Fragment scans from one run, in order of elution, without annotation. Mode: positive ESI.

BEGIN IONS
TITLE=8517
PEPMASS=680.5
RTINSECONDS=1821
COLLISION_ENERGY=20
607.4 200
663.5 999
664.5 572
665.5 157
END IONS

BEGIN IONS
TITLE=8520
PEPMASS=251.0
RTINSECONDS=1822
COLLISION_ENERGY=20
197.0 552
224.0 999
242.0 564
251.0 462
END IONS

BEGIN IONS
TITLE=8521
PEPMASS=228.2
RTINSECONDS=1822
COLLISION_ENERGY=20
67.1 371
69.1 289
81.1 475
95.1 999
109.1 470
END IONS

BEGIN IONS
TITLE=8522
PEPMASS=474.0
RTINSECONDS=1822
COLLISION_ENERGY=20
465.0 979
474.0 999
END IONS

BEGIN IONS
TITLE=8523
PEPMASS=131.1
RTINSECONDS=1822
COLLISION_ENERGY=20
86.1 999
END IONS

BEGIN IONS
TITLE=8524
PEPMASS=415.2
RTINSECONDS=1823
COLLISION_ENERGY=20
119.1 999
END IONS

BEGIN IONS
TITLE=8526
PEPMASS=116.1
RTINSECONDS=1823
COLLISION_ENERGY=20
70.1 293
72.1 999
END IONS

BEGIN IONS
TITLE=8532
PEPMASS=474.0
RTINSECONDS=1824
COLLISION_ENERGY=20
474.0 999
END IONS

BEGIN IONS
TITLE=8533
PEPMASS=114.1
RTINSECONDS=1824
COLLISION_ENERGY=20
114.1 999
END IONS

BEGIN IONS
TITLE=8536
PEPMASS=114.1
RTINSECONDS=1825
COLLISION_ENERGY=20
70.1 746
114.1 999
END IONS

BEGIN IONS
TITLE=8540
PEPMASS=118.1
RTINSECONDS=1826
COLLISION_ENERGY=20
72.1 999
END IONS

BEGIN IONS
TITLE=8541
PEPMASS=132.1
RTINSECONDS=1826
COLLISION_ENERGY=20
86.1 999
END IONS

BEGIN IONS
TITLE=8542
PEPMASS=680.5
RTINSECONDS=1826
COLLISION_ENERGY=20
607.4 200
608.4 152
663.5 999
664.5 630
665.5 165
END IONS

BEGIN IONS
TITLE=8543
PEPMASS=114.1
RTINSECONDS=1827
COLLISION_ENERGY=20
114.1 999
END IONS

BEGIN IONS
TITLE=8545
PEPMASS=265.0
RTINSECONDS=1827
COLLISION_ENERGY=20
224.0 754
242.0 794
251.0 999
252.0 332
END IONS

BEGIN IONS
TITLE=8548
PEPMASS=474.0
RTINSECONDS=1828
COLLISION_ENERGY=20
465.0 943
474.0 999
END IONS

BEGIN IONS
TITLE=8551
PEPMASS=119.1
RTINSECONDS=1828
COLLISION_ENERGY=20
72.1 999
END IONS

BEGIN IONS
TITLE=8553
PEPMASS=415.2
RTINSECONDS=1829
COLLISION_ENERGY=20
119.1 999
END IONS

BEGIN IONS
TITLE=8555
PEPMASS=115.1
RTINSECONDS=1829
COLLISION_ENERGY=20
70.1 999
72.1 988
END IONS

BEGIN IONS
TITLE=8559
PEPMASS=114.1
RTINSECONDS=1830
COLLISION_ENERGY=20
70.1 999
114.1 628
END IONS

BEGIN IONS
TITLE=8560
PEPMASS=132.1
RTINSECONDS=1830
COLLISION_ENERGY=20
86.1 999
END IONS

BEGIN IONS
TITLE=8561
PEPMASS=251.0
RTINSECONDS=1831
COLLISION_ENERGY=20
197.0 709
224.0 885
242.0 999
251.0 433
END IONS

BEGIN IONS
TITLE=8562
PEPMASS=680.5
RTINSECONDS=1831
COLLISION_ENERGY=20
607.4 175
663.5 999
664.5 528
END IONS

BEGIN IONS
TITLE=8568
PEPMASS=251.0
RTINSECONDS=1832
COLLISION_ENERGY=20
197.0 539
224.0 963
242.0 999
251.0 471
END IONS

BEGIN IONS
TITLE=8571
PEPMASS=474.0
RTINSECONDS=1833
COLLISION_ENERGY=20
465.0 705
474.0 999
END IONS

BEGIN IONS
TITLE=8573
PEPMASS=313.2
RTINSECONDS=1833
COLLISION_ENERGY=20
91.1 999
149.0 331
END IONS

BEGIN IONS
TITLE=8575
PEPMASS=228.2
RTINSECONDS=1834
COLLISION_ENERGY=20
67.1 377
81.1 583
83.1 354
95.1 999
97.1 312
109.1 515
175.2 247
END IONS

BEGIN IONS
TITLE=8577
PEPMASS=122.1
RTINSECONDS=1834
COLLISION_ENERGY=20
122.1 999
END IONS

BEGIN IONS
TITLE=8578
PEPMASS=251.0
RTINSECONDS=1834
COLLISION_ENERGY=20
197.0 646
224.0 999
242.0 743
251.0 700
END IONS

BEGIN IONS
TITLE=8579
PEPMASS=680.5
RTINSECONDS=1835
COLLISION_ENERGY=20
607.4 193
663.5 999
664.5 490
665.5 154
END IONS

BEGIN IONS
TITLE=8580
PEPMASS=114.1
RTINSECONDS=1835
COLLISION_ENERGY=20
70.1 999
114.1 731
END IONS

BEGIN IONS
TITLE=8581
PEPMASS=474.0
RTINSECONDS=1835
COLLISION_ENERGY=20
465.0 927
474.0 999
END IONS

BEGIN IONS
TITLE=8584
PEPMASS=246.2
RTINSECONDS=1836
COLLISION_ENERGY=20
246.2 999
END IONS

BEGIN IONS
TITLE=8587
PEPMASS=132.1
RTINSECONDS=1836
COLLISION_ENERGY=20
86.1 999
END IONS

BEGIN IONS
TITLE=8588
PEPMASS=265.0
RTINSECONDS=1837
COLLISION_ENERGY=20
197.0 180
224.0 558
242.0 537
251.0 999
252.0 356
END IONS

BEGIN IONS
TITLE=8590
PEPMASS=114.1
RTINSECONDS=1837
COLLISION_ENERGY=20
70.1 999
114.1 864
END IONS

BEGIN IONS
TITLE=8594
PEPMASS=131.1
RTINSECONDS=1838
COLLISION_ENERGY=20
86.1 999
END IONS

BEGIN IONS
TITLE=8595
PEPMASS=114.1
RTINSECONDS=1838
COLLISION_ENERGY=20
70.1 999
114.1 881
END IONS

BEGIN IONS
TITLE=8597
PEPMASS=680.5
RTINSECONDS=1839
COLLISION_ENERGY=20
607.4 160
663.5 999
664.5 426
665.5 161
END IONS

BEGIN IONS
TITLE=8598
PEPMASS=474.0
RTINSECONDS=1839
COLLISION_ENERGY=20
465.0 999
474.0 890
END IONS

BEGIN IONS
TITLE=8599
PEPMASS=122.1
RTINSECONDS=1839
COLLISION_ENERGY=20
122.1 999
END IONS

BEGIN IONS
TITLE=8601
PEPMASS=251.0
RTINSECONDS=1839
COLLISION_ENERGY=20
197.0 591
224.0 999
242.0 847
251.0 680
END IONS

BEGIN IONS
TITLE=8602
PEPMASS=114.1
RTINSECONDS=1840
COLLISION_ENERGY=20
70.1 999
END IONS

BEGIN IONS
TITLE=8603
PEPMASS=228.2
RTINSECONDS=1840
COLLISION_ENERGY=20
67.1 375
81.1 662
95.1 999
109.1 689
END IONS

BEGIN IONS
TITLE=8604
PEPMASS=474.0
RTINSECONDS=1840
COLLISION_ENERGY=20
465.0 945
474.0 999
END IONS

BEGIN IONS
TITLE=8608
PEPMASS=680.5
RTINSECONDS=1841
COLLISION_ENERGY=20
607.4 246
608.4 109
663.5 999
664.5 387
665.5 119
END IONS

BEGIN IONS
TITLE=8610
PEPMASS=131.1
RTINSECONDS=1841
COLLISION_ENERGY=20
86.1 999
END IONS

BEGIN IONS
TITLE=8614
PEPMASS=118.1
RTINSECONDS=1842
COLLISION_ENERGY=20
72.1 999
END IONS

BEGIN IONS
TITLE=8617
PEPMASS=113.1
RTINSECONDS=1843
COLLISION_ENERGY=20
70.1 999
END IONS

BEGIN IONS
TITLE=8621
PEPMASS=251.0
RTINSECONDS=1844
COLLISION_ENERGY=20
197.0 502
224.0 999
242.0 657
251.0 562
END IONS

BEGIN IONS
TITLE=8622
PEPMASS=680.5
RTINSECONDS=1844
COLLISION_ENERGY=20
607.4 176
663.5 999
664.5 445
END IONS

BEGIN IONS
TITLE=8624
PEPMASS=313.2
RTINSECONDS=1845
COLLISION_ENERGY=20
91.1 999
149.0 276
311.2 258
END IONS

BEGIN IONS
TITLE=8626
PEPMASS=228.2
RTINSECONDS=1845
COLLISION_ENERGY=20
67.1 415
81.1 543
83.1 502
95.1 999
109.1 493
END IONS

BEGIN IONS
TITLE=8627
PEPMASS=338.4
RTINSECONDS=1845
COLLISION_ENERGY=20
90.1 999
338.3 984
END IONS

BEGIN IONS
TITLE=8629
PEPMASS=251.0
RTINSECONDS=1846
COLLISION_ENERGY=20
197.0 585
224.0 978
242.0 999
251.0 380
END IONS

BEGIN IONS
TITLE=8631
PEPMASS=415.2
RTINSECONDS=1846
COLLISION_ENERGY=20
119.1 999
END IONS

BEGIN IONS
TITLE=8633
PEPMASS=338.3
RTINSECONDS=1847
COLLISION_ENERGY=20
90.1 981
338.3 999
END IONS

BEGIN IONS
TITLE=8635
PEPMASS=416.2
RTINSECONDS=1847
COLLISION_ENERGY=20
119.1 999
END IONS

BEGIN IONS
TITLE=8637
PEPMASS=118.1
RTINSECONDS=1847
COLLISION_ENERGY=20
72.1 999
END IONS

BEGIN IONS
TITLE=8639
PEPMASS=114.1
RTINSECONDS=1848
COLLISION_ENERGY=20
70.1 999
114.1 818
END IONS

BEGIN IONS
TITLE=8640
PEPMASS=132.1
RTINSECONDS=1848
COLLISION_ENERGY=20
86.1 999
END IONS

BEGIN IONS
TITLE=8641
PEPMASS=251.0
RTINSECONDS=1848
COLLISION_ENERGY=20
197.0 580
224.0 999
242.0 941
251.0 552
END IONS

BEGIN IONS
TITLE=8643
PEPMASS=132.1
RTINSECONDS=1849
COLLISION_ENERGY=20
86.1 999
END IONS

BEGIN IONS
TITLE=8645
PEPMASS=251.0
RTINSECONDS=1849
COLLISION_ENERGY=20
197.0 564
224.0 999
242.0 987
251.0 757
END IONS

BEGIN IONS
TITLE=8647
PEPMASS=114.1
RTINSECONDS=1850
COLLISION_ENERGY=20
70.1 999
114.1 851
END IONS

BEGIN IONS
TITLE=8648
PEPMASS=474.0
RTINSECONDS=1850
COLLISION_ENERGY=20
465.0 955
474.0 999
END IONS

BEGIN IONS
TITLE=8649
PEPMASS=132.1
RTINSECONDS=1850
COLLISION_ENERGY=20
86.1 999
END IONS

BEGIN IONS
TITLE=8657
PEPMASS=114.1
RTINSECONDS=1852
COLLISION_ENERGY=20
70.1 999
114.1 912
END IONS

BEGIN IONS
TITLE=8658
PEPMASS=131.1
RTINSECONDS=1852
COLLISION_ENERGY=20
86.1 999
END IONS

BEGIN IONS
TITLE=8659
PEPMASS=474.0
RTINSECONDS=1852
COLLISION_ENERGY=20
465.0 555
474.0 999
END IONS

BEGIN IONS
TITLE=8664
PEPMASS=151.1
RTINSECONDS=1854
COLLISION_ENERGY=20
150.1 999
END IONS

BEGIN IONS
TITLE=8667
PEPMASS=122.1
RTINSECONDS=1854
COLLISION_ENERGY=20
122.1 999
END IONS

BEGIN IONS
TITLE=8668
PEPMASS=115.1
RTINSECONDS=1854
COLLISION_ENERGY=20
70.1 499
72.1 999
END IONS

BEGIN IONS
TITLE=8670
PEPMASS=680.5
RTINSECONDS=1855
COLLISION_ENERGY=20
607.4 154
663.5 999
664.5 409
END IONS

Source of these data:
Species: Homo sapiens
Mass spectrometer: Bruker Impact II QqTOF
Preparation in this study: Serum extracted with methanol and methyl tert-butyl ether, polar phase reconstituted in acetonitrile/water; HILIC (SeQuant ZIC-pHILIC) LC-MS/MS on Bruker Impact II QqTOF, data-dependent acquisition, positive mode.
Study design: Serum metabolomics of adults with NAFLD-related cirrhosis, grouped as compensated or decompensated at baseline. The study asks whether serum metabolic signatures support gut microbial signatures of hepatic decompensation.
Material: serum
Method: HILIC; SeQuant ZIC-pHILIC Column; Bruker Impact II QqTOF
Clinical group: decompensated NAFLD-related cirrhosis
Title: Cirrhosis-related metabolomics study
Accession: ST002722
